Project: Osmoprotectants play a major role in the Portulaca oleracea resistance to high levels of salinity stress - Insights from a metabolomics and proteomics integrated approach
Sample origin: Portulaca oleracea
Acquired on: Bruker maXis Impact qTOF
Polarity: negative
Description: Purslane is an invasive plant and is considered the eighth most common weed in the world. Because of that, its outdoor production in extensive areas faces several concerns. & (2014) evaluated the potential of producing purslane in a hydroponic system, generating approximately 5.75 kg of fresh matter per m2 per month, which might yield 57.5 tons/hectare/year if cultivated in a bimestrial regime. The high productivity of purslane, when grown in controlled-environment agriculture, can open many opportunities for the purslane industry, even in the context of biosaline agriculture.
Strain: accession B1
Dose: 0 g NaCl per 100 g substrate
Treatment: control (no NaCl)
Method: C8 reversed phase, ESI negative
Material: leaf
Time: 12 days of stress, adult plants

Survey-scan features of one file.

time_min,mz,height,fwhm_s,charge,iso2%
16.11,325.2,6.1e3,54,-,-
16.11,293.2,5.5e3,17,-,-
16.11,157.0,7.0e2,6,-,-
16.12,421.2,2.1e3,17,-,-
16.15,361.2,7.2e2,4,-,-
16.15,323.2,5.8e2,2,-,-
16.15,379.2,8.1e2,16,-,-
16.15,422.2,5.7e2,3,-,-
16.19,145.9,6.7e2,7,-,-
16.19,212.9,5.2e2,1,-,-
16.20,294.2,1.1e3,20,-,-
16.22,84.0,1.2e3,92,-,-
16.26,379.2,6.9e2,8,-,-
16.28,367.3,6.9e2,4,-,-
16.28,160.9,6.8e2,2,-,-
16.28,103.0,5.7e2,4,-,-
16.31,312.2,1.0e3,73,-,-
16.37,407.2,1.2e3,76,-,-
16.37,265.1,5.9e2,6,-,-
16.37,157.0,6.5e2,4,-,-
16.38,379.2,7.9e2,8,-,-
16.41,89.0,2.9e3,76,-,-
16.42,145.9,7.0e2,8,-,-
16.43,160.9,6.2e2,4,-,-
16.46,103.0,7.0e2,3,-,-
16.47,297.2,1.8e3,72,-,-
16.47,316.9,7.0e2,6,-,-
16.49,165.0,1.2e3,47,-,-
16.50,121.0,7.6e2,18,-,-
16.51,157.0,5.9e2,1,-,-
16.53,145.9,6.7e2,7,-,-
16.53,379.2,6.6e2,7,-,-
16.54,103.0,6.4e2,2,-,-
16.59,121.0,6.0e2,3,-,-
16.61,435.3,1.1e3,4,-,-
16.61,394.2,6.8e2,3,-,-
16.65,322.1,8.1e2,16,-,-
16.66,293.2,7.6e2,3,-,-
16.68,121.0,7.6e2,8,-,-
16.69,518.2,7.5e2,9,-,-
16.70,506.3,6.4e2,6,-,-
16.71,501.2,8.2e3,9,1,-
16.72,569.2,1.3e3,13,-,-
16.72,517.2,1.4e3,10,-,-
16.73,433.3,5.9e4,7,1,3
16.75,491.2,7.6e2,10,-,-
16.77,325.2,2.7e4,28,-,-
16.79,100.9,9.5e2,8,-,-
16.82,393.2,5.2e3,11,1,-
16.84,461.2,1.0e3,8,-,-
16.85,529.1,7.4e2,6,-,-
16.85,157.0,7.4e2,5,-,-
16.86,115.9,1.5e4,15,-,-
16.87,379.2,1.0e3,13,-,-
16.87,113.9,7.1e2,5,-,-
16.88,384.9,1.6e3,6,-,-
16.88,452.9,9.0e2,5,-,-
16.90,181.0,3.2e3,12,-,-
16.91,316.9,4.1e3,7,-,-
16.91,306.9,7.2e2,4,-,-
16.91,249.0,6.0e3,10,-,-
16.91,468.9,8.1e2,5,-,-
16.93,433.3,2.5e3,9,-,-
16.93,400.9,1.4e3,8,-,-
16.95,113.0,1.5e4,14,-,-
16.96,484.9,8.4e2,5,-,-
16.96,416.9,1.0e3,6,-,-
16.97,332.9,2.3e3,8,-,-
16.97,432.9,7.5e2,2,-,-
16.97,157.0,6.1e2,5,-,-
16.98,348.9,1.6e3,5,-,-
16.98,264.9,3.1e3,7,-,-
16.98,280.9,1.5e3,5,-,-
16.98,103.0,1.1e3,14,-,-
16.98,500.8,5.9e2,2,-,-
16.99,196.9,1.2e3,7,-,-
16.99,212.9,5.4e2,3,-,-
16.99,129.0,2.7e3,6,-,-
17.00,364.9,9.0e2,4,-,-
17.01,409.1,1.5e3,6,-,-
17.01,277.1,1.2e3,3,-,-
17.02,333.1,1.1e3,3,-,-
17.03,393.2,4.6e3,4,-,-
17.03,379.2,8.7e2,2,-,-
17.03,410.2,6.4e2,2,-,-
17.03,461.2,6.4e2,2,-,-
17.03,383.1,6.2e2,2,-,-
17.03,325.2,4.0e4,1,1,4
17.03,297.1,3.5e3,2,1,-
17.03,130.0,1.3e3,14,-,-
17.04,265.1,1.0e4,3,1,-
17.04,311.2,5.2e3,3,1,-
17.04,340.2,1.0e3,7,-,-
17.04,231.9,1.7e3,1,-,-
17.05,330.8,1.4e3,1,-,-
17.05,92.9,1.2e3,2,-,-
17.05,182.9,1.1e3,12,-,-
17.05,323.9,1.0e3,2,-,-
17.05,134.9,1.0e3,7,-,-
17.06,340.9,6.8e3,2,-,-
17.06,342.9,5.7e3,2,-,-
17.06,192.9,5.4e3,2,-,-
17.06,90.9,2.6e3,2,-,-
17.06,490.8,1.6e3,2,-,-
17.06,344.9,1.5e3,2,-,-
17.06,194.9,1.4e3,3,-,-
17.06,146.9,1.4e3,2,-,-
17.06,337.9,9.4e2,1,-,-
17.06,322.9,1.2e3,1,-,-
17.06,189.9,1.2e3,2,-,-
17.07,175.0,1.5e3,2,-,-
17.07,235.9,6.9e2,2,-,-
17.07,338.9,1.5e3,4,-,-
17.07,179.0,9.8e2,5,-,-
17.07,152.9,6.2e2,1,-,-
17.11,123.9,6.4e2,3,-,-
17.15,170.9,1.4e3,4,-,-
17.16,172.9,5.6e2,2,-,-
17.17,326.8,1.2e3,8,-,-
17.17,197.9,6.9e2,4,-,-
17.18,171.9,1.2e3,7,-,-
17.20,336.9,2.1e3,8,-,-
17.20,102.9,1.3e3,10,-,-
17.21,207.9,9.6e2,8,-,-
17.21,262.9,5.9e2,5,-,-
17.21,146.9,2.9e3,32,-,-
17.22,190.9,5.0e3,11,-,-
17.22,235.9,1.1e3,6,-,-
17.23,498.8,1.1e3,4,-,-
17.25,162.8,1.8e3,2,-,-
17.26,160.8,1.8e3,3,-,-
17.26,197.8,1.3e3,2,-,-
17.26,195.8,9.5e2,1,-,-
17.26,125.9,8.0e2,2,-,-
17.26,157.9,1.3e3,3,-,-
17.27,205.8,8.6e2,2,-,-
17.27,159.9,8.0e2,2,-,-
17.27,215.9,7.0e2,3,-,-
17.31,225.9,9.9e2,6,-,-
17.32,115.9,2.1e3,3,-,-
17.32,99.9,9.0e2,2,-,-
17.32,116.9,5.2e3,7,1,-
17.32,144.9,1.8e3,3,-,-
17.38,469.8,1.1e3,20,-,-
17.39,453.8,8.0e2,10,-,-
17.40,103.9,1.2e3,43,-,-
17.41,262.9,1.1e3,18,-,-
17.42,171.9,8.9e2,13,-,-
17.42,336.9,2.7e3,5,-,-
17.43,498.8,1.6e3,20,-,-
17.45,352.9,1.8e3,28,-,-
17.45,326.8,9.6e2,17,-,-
17.46,235.9,2.1e3,24,-,-
17.47,307.9,1.7e3,34,-,-
17.47,190.9,4.7e3,28,-,-
17.54,336.9,2.6e3,17,-,-
17.60,207.0,7.2e2,6,-,-
17.69,113.0,8.6e2,4,-,-
17.72,207.0,6.4e2,3,-,-
17.78,113.0,6.8e2,4,-,-
17.82,207.0,8.3e2,6,-,-
18.14,352.9,7.3e2,6,-,-
18.29,180.9,5.4e2,2,-,-
18.29,352.9,5.3e2,2,-,-
18.44,180.9,5.9e2,2,-,-
18.92,235.9,7.7e2,4,-,-
19.10,235.9,6.7e2,3,-,-
